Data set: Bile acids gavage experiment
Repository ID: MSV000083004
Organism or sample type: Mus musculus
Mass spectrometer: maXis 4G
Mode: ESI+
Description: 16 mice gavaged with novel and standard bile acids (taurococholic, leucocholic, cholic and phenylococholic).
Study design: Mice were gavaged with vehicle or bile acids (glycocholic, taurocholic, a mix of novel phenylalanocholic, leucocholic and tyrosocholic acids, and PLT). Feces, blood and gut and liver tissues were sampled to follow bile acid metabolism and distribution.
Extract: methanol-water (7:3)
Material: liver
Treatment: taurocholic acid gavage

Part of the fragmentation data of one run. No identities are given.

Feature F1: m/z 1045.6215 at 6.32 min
# m/z,I
104.112,2.1
184.074,100.0
185.074,5.1
361.272,4.8
482.311,2.6
502.290,2.1
520.338,24.1
521.341,19.7
522.353,3.0
542.308,6.5
544.339,36.5
545.335,15.8
546.346,2.6
550.326,2.1
566.317,12.3
567.319,4.7
568.338,71.1
569.340,17.9
570.344,3.4
590.317,4.8
591.324,2.5

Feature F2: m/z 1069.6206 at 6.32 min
# m/z,I
184.074,100.0
185.076,6.7
361.283,2.2
385.270,7.6
386.285,2.6
502.288,2.9
520.335,11.9
521.338,7.1
522.348,4.2
526.289,4.8
542.320,5.3
543.329,2.8
544.268,2.1
544.338,55.2
545.342,27.6
546.350,8.0
566.320,15.7
567.305,2.5
567.342,2.9
568.337,71.2
569.341,15.4
570.351,4.0
571.345,2.3
590.320,19.6
591.331,5.7

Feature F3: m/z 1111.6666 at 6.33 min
# m/z,I
104.110,2.2
184.074,100.0
185.080,2.6
186.083,2.2
483.251,2.6
484.250,2.4
494.322,3.9
507.244,4.3
531.246,2.8
532.250,3.2
542.318,28.2
543.320,4.6
544.263,2.6
544.340,71.4
545.341,24.9
546.343,4.0
550.325,2.7
558.372,2.0
566.321,43.3
567.323,13.5
568.337,84.6
569.345,30.8
570.341,6.3
590.319,37.6
591.331,11.1
592.318,3.9
1109.651,14.0
1111.668,32.7

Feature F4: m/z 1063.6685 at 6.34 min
# m/z,I
104.113,5.0
183.963,2.9
184.073,100.0
185.082,3.1
361.267,6.8
386.100,3.6
484.272,3.6
494.322,6.5
495.315,3.2
507.239,3.4
516.291,4.6
520.337,73.5
521.337,14.4
522.339,3.4
542.094,2.9
542.322,41.7
543.325,5.6
544.337,64.3
545.338,14.4
548.262,5.0
566.317,38.9
567.322,6.4
568.332,22.8
569.347,7.2
590.320,31.5
591.320,9.6
1061.647,6.6
1063.667,19.9

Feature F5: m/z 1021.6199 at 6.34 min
# m/z,I
104.110,9.1
184.075,94.3
185.081,5.6
337.269,2.6
361.271,2.2
385.268,3.4
460.284,4.2
478.289,8.4
494.321,5.0
495.318,2.4
502.306,6.5
503.303,2.5
505.230,2.8
520.248,2.7
520.340,100.0
521.344,25.0
522.348,5.0
524.269,10.4
526.306,4.2
542.317,15.5
543.326,3.3
544.341,40.1
545.340,12.4
546.252,2.0
548.271,7.4
566.325,3.9
569.340,2.1
590.326,3.8

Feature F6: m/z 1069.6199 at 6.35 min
# m/z,I
184.074,100.0
185.076,7.2
361.269,3.9
385.283,2.9
483.242,2.9
502.288,7.6
503.300,2.6
520.338,5.5
521.337,3.2
524.281,4.0
526.289,10.5
527.295,3.0
542.319,21.4
543.330,8.3
544.338,57.3
545.337,19.0
546.342,6.2
548.272,10.3
549.272,2.5
566.320,10.6
567.321,5.8
568.264,3.4
568.336,96.2
569.341,30.7
570.257,2.6
570.343,6.7
590.322,6.5
591.323,3.1

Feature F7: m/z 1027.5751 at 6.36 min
# m/z,I
184.074,4.2
216.063,2.9
361.273,15.5
362.276,4.5
385.271,21.5
386.276,7.0
484.278,10.7
485.286,2.6
502.290,69.9
503.295,18.0
504.301,2.8
508.280,15.1
509.282,3.7
520.337,9.6
521.344,10.7
522.344,8.9
523.351,2.6
524.272,7.8
526.291,100.0
527.293,31.8
528.293,6.2

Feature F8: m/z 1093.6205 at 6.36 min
# m/z,I
104.112,6.5
184.075,38.2
185.077,3.6
361.267,2.5
385.270,4.6
508.277,2.2
520.339,77.2
521.341,37.2
522.337,11.6
523.348,3.2
526.291,23.1
527.291,5.7
542.316,5.9
544.341,4.8
545.343,2.9
548.273,2.0
566.327,4.2
568.338,100.0
569.340,43.4
570.344,13.9
571.338,2.6
590.322,10.3
591.321,3.0
1088.671,2.4
1089.688,6.7
1090.679,4.3

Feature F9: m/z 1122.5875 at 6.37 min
# m/z,I
104.111,4.9
184.073,8.0
287.245,4.0
361.271,14.4
362.272,5.2
441.224,3.9
484.280,13.9
485.281,4.7
502.290,100.0
503.293,18.7
504.295,5.6
505.287,3.9
520.256,4.3
520.336,31.7
521.326,7.4
521.365,4.9
522.340,9.2
526.289,16.6
532.295,5.6
542.317,20.5
543.336,9.7
558.301,5.8
568.336,7.3
590.312,5.4
616.347,5.7
617.359,4.0
643.285,3.7
706.357,4.8

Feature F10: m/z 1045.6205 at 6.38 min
# m/z,I
104.111,6.1
184.074,7.9
502.323,2.8
520.337,100.0
521.339,39.3
522.345,12.1
523.344,2.7
542.319,4.8
544.337,40.0
545.340,12.6
546.346,2.1
568.336,5.9
1041.679,4.8
1042.675,2.6

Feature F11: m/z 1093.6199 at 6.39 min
# m/z,I
104.110,9.9
184.073,9.6
520.336,29.5
521.341,27.1
522.340,8.4
526.289,3.3
542.318,3.2
544.336,19.1
545.341,17.5
546.345,6.8
566.324,5.5
568.336,100.0
569.340,44.9
570.343,15.3
571.349,3.3
590.323,5.4
1088.674,6.1
1089.676,15.2
1090.676,8.1

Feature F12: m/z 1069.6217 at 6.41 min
# m/z,I
104.112,11.5
184.074,22.3
502.293,5.1
520.338,35.8
521.341,26.4
522.343,8.1
523.343,2.9
526.291,6.1
542.316,7.4
544.338,100.0
545.341,44.4
546.345,11.0
566.318,6.9
568.337,97.6
569.341,32.6
570.345,6.2
1064.684,2.5
1065.682,9.0
1066.685,4.4

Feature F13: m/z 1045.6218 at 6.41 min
# m/z,I
104.111,8.7
184.073,13.1
502.291,3.5
503.324,2.7
520.336,100.0
521.339,33.8
522.347,7.8
542.319,8.4
543.326,2.2
544.335,86.1
545.341,25.1
546.342,6.0
566.312,2.2
568.338,13.3
569.344,2.8
1041.679,5.0

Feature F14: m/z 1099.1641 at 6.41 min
# m/z,I
104.112,5.0
138.054,5.1
385.256,4.9
385.282,5.3
502.291,5.1
520.340,28.1
521.337,13.7
526.289,18.5
527.286,10.5
528.300,8.5
542.325,27.9
543.330,14.6
544.336,29.9
545.341,10.6
546.331,5.3
551.342,5.7
566.317,19.4
567.326,5.7
568.337,100.0
569.340,47.9
570.341,20.3
571.344,7.1
590.320,24.7
591.329,5.8
592.334,4.8
1085.653,8.0
1086.656,4.4
1088.674,4.8

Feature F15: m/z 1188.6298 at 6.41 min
# m/z,I
104.112,6.3
184.075,6.7
385.270,4.8
520.346,5.9
521.343,5.3
542.312,3.1
544.335,9.3
545.342,5.7
550.319,3.0
566.320,20.3
567.322,7.4
568.249,4.3
568.338,100.0
569.342,34.8
570.280,9.3
570.343,2.9
571.337,2.2
590.326,3.1
591.323,2.5

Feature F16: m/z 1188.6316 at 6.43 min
# m/z,I
104.111,6.6
184.076,7.9
385.274,4.0
520.337,8.7
521.332,3.4
542.320,7.4
544.340,10.0
545.352,2.4
550.326,2.2
552.276,2.4
566.318,17.8
567.325,12.1
568.340,100.0
569.342,29.3
570.280,9.6
570.343,5.7
571.294,4.0
571.348,2.6
590.313,4.4
592.329,2.2

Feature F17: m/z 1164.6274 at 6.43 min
# m/z,I
104.112,14.1
105.115,2.7
106.057,3.9
184.073,9.1
361.273,9.7
362.275,2.9
481.221,3.1
483.244,2.5
502.297,2.9
520.338,17.4
522.352,3.1
526.327,4.9
531.242,3.3
542.254,2.7
542.322,41.9
543.319,13.5
544.337,100.0
545.344,24.2
546.280,22.4
546.341,5.5
547.285,8.2
548.286,3.8
566.321,6.8
568.337,14.9
569.347,4.9
590.315,11.1
591.316,7.3
616.345,4.9

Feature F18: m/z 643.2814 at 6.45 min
# m/z,I
93.077,5.5
104.110,6.1
122.064,6.9
127.041,6.0
145.105,5.9
152.071,8.3
176.995,7.6
185.080,5.7
188.089,8.5
189.165,8.3
203.049,10.5
220.037,21.2
265.008,32.0
283.016,100.0
284.018,11.4
285.246,6.1
338.276,5.4
339.287,42.9
340.288,10.8
361.271,12.2
362.282,10.9
385.268,7.6
401.254,12.2
463.218,25.2
464.209,5.5
481.232,17.7
482.228,7.3
643.280,53.6

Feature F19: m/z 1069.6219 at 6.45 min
# m/z,I
104.109,18.5
105.113,5.3
184.076,63.3
385.266,5.8
496.340,17.3
497.341,13.6
502.295,11.3
507.248,5.3
518.318,5.0
520.337,65.9
521.346,25.7
522.335,7.7
526.296,21.9
530.319,5.2
542.318,26.7
543.328,6.0
544.339,95.1
545.341,29.5
546.356,15.8
566.320,18.2
567.319,10.0
568.255,9.7
568.339,100.0
569.342,36.3
570.347,13.8
571.348,4.7
590.319,12.8
591.312,4.7

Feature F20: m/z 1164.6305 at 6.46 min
# m/z,I
104.112,6.2
107.092,3.9
155.005,4.0
184.073,12.3
185.083,3.4
361.275,11.7
362.274,3.8
496.328,13.6
518.322,14.8
520.339,36.0
521.338,6.8
528.259,4.8
529.279,3.5
542.319,73.1
543.323,19.8
544.338,100.0
545.337,22.1
546.282,17.5
546.343,9.2
566.325,9.9
568.336,9.7
569.347,6.5
590.321,13.2
591.323,4.3
592.252,6.8
592.336,8.0
593.337,10.2
642.384,4.7

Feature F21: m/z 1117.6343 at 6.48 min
# m/z,I
104.111,10.4
184.074,62.6
185.079,5.2
361.275,4.5
362.266,3.0
385.269,4.0
459.240,5.4
478.320,3.3
495.316,3.0
496.335,100.0
497.341,28.0
498.342,4.7
518.322,12.3
519.320,7.7
520.332,6.9
521.345,3.7
531.253,2.8
532.264,2.7
542.320,7.5
544.339,17.5
545.333,5.1
546.335,3.7
566.308,4.5
568.339,12.3
569.340,8.8
570.346,4.3
590.329,6.0
592.334,2.7

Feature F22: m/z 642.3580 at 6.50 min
# m/z,I
106.069,3.8
122.065,12.4
134.063,3.5
140.073,10.3
152.072,17.3
170.083,8.3
188.093,47.5
189.096,8.1
203.053,2.9
206.103,12.7
220.038,10.3
276.063,3.8
283.017,13.1
294.074,6.6
339.288,100.0
340.291,22.9
341.293,3.7
362.270,3.2
363.290,4.2
463.216,8.0
481.228,3.5
540.306,10.5
541.306,5.8
558.316,25.6
559.318,7.4
570.318,2.7
588.331,3.2
606.341,3.7

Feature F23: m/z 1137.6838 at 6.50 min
# m/z,I
104.112,26.2
184.073,29.1
495.326,5.1
496.337,100.0
497.334,28.5
509.277,5.6
518.317,27.0
519.325,25.3
520.338,59.4
521.341,11.0
531.257,6.6
542.315,10.8
544.344,10.9
546.353,6.4
566.317,18.8
567.325,6.6
568.336,85.1
569.339,38.6
570.339,8.0
571.332,5.3
590.325,40.0
591.321,19.3
592.273,8.4
592.328,13.3
1037.708,5.3
1134.658,5.0
1135.684,14.8
1137.692,5.6

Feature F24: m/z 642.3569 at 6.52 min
# m/z,I
106.070,3.3
122.064,5.2
135.120,2.5
140.072,15.4
152.073,15.9
170.083,2.8
176.992,2.9
188.093,40.7
189.095,6.9
206.102,9.9
207.106,3.5
220.038,12.9
265.251,2.6
276.062,4.6
283.019,13.5
294.075,6.8
339.289,100.0
340.290,13.2
361.273,2.6
363.283,3.1
463.218,4.8
481.230,2.5
540.308,10.3
541.310,3.8
558.313,21.2
559.320,8.7
588.331,3.2
606.344,2.7

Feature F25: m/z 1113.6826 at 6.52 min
# m/z,I
104.109,31.7
105.116,6.4
184.074,56.3
496.335,29.6
497.341,12.1
510.264,7.3
518.320,12.1
519.315,7.7
542.319,44.3
543.328,10.3
544.334,40.1
545.338,7.9
546.287,12.6
546.356,38.5
547.370,11.2
566.315,25.9
567.318,14.5
568.339,100.0
569.341,28.3
570.352,25.5
571.354,7.3
590.320,24.0
591.325,11.7
592.346,14.3
593.350,6.2
664.338,13.0
1111.688,8.6
1113.693,23.5

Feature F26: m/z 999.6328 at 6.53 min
# m/z,I
104.112,16.5
184.074,100.0
185.076,9.2
313.274,17.7
314.274,4.7
361.268,4.2
436.282,9.1
454.297,25.4
455.290,8.5
476.266,6.2
496.336,9.8
520.336,3.6
542.321,29.8
543.332,8.7
544.276,5.9
544.336,76.3
545.338,22.4
546.273,4.9
546.351,76.6
547.363,16.7
548.280,3.2
566.311,8.1
568.334,7.8
569.325,3.5
590.320,4.9
592.335,5.2
593.330,3.8
594.273,3.4

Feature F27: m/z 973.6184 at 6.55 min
# m/z,I
87.108,6.2
104.113,23.1
152.065,4.4
173.134,4.0
184.071,16.7
200.101,4.4
293.140,5.2
408.190,4.4
454.290,5.3
459.247,18.1
461.273,4.5
485.138,4.1
496.333,27.1
502.319,5.6
509.283,4.3
518.320,100.0
519.320,25.3
520.340,72.9
521.288,6.8
521.333,16.5
522.343,7.1
530.175,4.0
542.317,7.0
543.332,3.9
562.337,6.9
643.285,5.6

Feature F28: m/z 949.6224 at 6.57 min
# m/z,I
104.110,7.0
184.073,12.0
496.337,100.0
497.341,31.1
498.344,3.9

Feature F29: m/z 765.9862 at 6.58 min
# m/z,I
104.112,32.4
105.116,3.0
184.073,4.6
459.249,14.1
478.325,2.6
496.340,9.2
518.320,100.0
519.324,26.7
520.326,5.8

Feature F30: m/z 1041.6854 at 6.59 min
# m/z,I
104.111,13.4
184.074,10.9
478.325,3.1
496.338,100.0
497.341,28.5
498.342,4.5
510.353,2.1
518.320,10.7
519.323,2.9
528.341,2.0
544.338,6.2
545.344,2.3
546.353,78.9
547.357,22.8
548.359,4.5
568.332,2.3
599.436,3.2
1039.670,2.9
1041.689,30.7

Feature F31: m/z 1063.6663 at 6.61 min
# m/z,I
86.098,2.1
104.112,34.8
105.111,2.3
184.074,15.9
459.246,9.4
460.246,4.7
478.323,3.2
496.338,88.7
497.341,17.7
509.261,5.3
510.365,2.3
518.320,100.0
519.322,20.9
520.334,7.1
522.356,4.4
542.320,3.6
544.342,7.1
546.354,9.2
547.364,2.5
566.325,7.9
567.319,2.8
568.337,95.9
569.340,25.2
570.344,8.7
572.356,2.2
671.434,2.1
1061.669,2.3
1063.676,22.7

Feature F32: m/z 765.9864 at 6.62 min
# m/z,I
104.110,30.2
184.072,5.0
186.073,3.1
213.208,2.3
219.135,2.1
424.227,2.2
459.246,10.5
460.249,5.4
495.155,2.5
496.340,16.7
497.344,4.9
515.329,2.7
518.322,100.0
519.325,31.4
520.273,2.1
520.329,9.3
522.352,3.6
542.325,2.8
544.326,4.5
576.301,2.5

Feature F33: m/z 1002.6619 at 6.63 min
# m/z,I
86.102,7.1
104.112,14.3
184.073,7.6
454.302,8.5
496.336,100.0
497.344,31.7
498.336,5.8
502.283,6.0
518.253,7.6
518.316,22.0
519.318,9.7
520.319,5.8
522.353,17.8
523.360,13.1
544.329,8.9
545.350,9.3
546.362,16.7
547.354,5.3
568.331,7.0
630.306,5.1
991.678,17.2

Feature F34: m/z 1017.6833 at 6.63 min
# m/z,I
104.111,15.5
184.074,57.9
185.075,3.8
459.252,5.1
460.247,2.4
478.325,2.2
496.337,100.0
497.340,28.0
510.355,2.3
518.317,59.3
519.324,23.0
520.334,13.6
521.338,3.9
522.353,82.6
523.354,21.7
524.365,5.2
544.333,2.2
625.451,2.4
1013.658,11.7
1014.654,8.9
1015.669,7.3
1017.685,36.6

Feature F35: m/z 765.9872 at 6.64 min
# m/z,I
86.100,12.9
104.110,21.1
184.072,64.7
185.080,9.5
199.179,6.8
205.043,5.6
345.196,5.5
459.251,17.2
496.279,5.8
496.340,49.5
497.346,18.1
518.212,5.3
518.323,100.0
519.322,44.4
520.331,8.0
522.354,20.6
523.366,12.8
542.321,7.9
544.331,17.5
545.337,19.0
630.316,7.2
762.578,5.5

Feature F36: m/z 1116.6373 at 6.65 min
# m/z,I
104.109,9.4
105.108,3.7
184.073,20.9
363.281,2.3
393.244,3.0
459.252,3.3
478.329,3.3
496.275,3.3
496.337,100.0
497.279,2.3
497.342,21.9
518.318,17.7
519.331,8.9
521.395,2.3
522.347,14.0
523.366,4.5
542.319,6.4
543.331,2.2
544.332,23.1
545.346,5.1
546.354,11.7
547.354,3.1
566.337,3.7
568.333,7.6
590.318,4.3
650.514,2.4
1066.697,2.6
1113.671,2.2

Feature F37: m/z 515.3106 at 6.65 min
# m/z,I
86.102,2.6
104.111,44.9
146.984,9.1
184.075,3.3
313.272,6.5
459.246,100.0
460.250,6.5

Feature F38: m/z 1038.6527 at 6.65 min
# m/z,I
104.111,18.2
184.075,9.3
185.095,4.6
447.101,5.2
496.283,11.7
496.337,88.6
497.344,28.1
498.352,4.7
518.318,100.0
519.321,24.6
520.328,19.2
522.349,23.8
542.307,8.1
542.350,7.1
543.320,10.6
544.336,67.7
545.343,24.5
546.357,16.0
643.280,5.1
697.456,4.9
1013.660,5.2
1014.662,5.2
1017.695,10.9
1038.643,16.5

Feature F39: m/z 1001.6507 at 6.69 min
# m/z,I
97.035,2.7
104.111,13.1
105.113,4.6
150.052,2.7
184.075,79.6
258.105,3.4
459.250,3.6
460.246,5.0
479.340,3.0
480.307,5.0
481.316,2.6
496.339,20.8
497.335,5.3
498.344,3.5
502.299,8.0
518.316,44.1
519.325,18.8
520.250,3.8
520.335,26.1
521.333,6.6
522.350,100.0
523.356,35.6
524.275,11.7
524.371,2.8
525.347,3.4
544.340,5.9
568.268,4.5
568.341,2.6

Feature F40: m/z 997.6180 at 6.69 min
# m/z,I
98.099,2.9
102.060,3.2
104.111,17.6
125.003,3.9
129.105,3.2
184.075,57.1
186.073,3.2
217.133,4.6
319.072,3.1
339.282,3.4
385.174,3.1
459.247,11.6
480.309,3.1
485.264,4.1
496.336,28.8
497.340,15.8
502.286,6.1
504.369,2.9
518.216,4.8
518.317,100.0
519.326,22.0
520.339,35.4
521.342,11.4
522.351,54.6
523.354,6.4
542.312,3.2
544.340,9.3
882.175,3.0

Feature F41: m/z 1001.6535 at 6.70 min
# m/z,I
104.110,6.2
184.074,27.6
496.338,7.4
497.338,2.7
518.323,13.5
519.331,5.8
520.338,8.1
522.354,100.0
523.359,27.9
524.271,3.8
524.362,9.1
544.335,6.0

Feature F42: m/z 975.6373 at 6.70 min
# m/z,I
104.111,9.7
184.074,10.7
246.134,2.2
478.316,3.3
480.308,6.9
496.339,100.0
497.344,17.3
498.346,8.4
518.314,4.5
519.324,2.6
522.354,5.8
523.359,2.4
544.333,12.2

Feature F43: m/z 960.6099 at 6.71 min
# m/z,I
104.111,12.8
135.003,4.8
173.134,4.0
184.075,6.1
198.063,4.1
309.297,4.0
339.291,37.1
340.281,11.7
459.256,5.4
462.292,14.3
463.293,7.3
480.306,100.0
481.260,4.3
481.310,21.8
482.353,9.3
486.277,5.3
496.331,4.3
504.287,5.0
518.322,10.9
520.324,4.4
522.349,40.3
523.352,5.9
533.254,4.3
544.341,20.8
545.336,7.7
643.296,7.0

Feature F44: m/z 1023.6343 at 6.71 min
# m/z,I
104.112,16.0
165.053,2.3
184.074,11.1
339.274,2.9
480.301,4.7
485.261,8.0
496.340,21.6
497.339,14.7
498.344,4.1
502.287,2.9
518.317,12.9
519.314,6.2
522.356,19.5
523.301,2.8
523.361,12.7
524.331,2.9
524.370,6.0
526.339,3.5
542.319,5.5
544.269,8.6
544.337,100.0
545.340,29.8
546.343,16.4
547.357,3.8
568.332,4.2
570.368,2.4
1019.696,4.6
1020.713,2.8

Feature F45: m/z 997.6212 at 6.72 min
# m/z,I
104.111,12.8
184.076,17.2
459.239,2.8
496.338,8.6
504.342,3.4
518.324,8.0
519.330,3.8
520.342,8.8
522.354,100.0
523.357,12.7
544.331,15.6

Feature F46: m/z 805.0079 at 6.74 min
# m/z,I
104.111,19.6
105.115,2.5
184.073,5.3
485.268,7.9
486.270,3.2
522.341,4.6
542.320,2.1
544.336,100.0
545.339,32.1
546.351,6.1

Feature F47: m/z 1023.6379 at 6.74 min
# m/z,I
104.111,41.3
184.075,24.7
185.079,6.6
186.071,3.9
454.293,3.6
485.263,8.5
496.340,24.3
497.338,13.7
504.365,5.5
518.322,14.1
519.332,3.6
522.353,74.9
523.354,43.5
524.365,21.1
544.335,100.0
545.340,39.6
546.340,13.8
547.355,3.8
935.364,4.1
1019.707,8.3
1020.685,4.6

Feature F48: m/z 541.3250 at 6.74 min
# m/z,I
86.101,2.1
104.111,43.8
146.985,5.9
184.074,7.6
339.287,3.7
485.263,100.0
486.266,7.8
504.339,2.2

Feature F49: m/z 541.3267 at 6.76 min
# m/z,I
104.111,40.9
146.984,5.8
184.075,7.2
339.289,3.9
485.262,100.0
486.263,8.1

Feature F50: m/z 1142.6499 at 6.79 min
# m/z,I
104.112,21.0
184.070,5.8
187.063,4.8
258.125,5.8
361.262,4.6
485.270,6.1
496.346,8.5
506.261,5.1
514.271,5.2
518.324,19.0
519.329,5.2
520.344,8.1
522.352,100.0
523.357,26.4
524.313,6.4
544.339,66.2
545.341,27.4
547.338,6.1
569.341,4.9
682.359,4.7
725.577,4.7
836.642,5.2
847.895,5.0
975.523,4.4

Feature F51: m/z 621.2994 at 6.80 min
# m/z,I
105.071,30.7
117.075,18.1
129.055,19.1
145.104,22.8
149.136,18.5
155.010,25.7
176.995,21.0
177.161,18.3
184.072,40.7
203.180,27.0
265.003,24.9
268.004,21.0
271.241,19.9
283.022,50.0
301.001,18.1
331.949,29.5
339.288,42.1
361.260,41.1
363.289,23.4
415.973,28.4
433.252,18.3
441.238,39.2
455.988,29.5
475.989,23.4
477.988,57.0
540.006,100.0
558.024,25.1
621.304,50.6
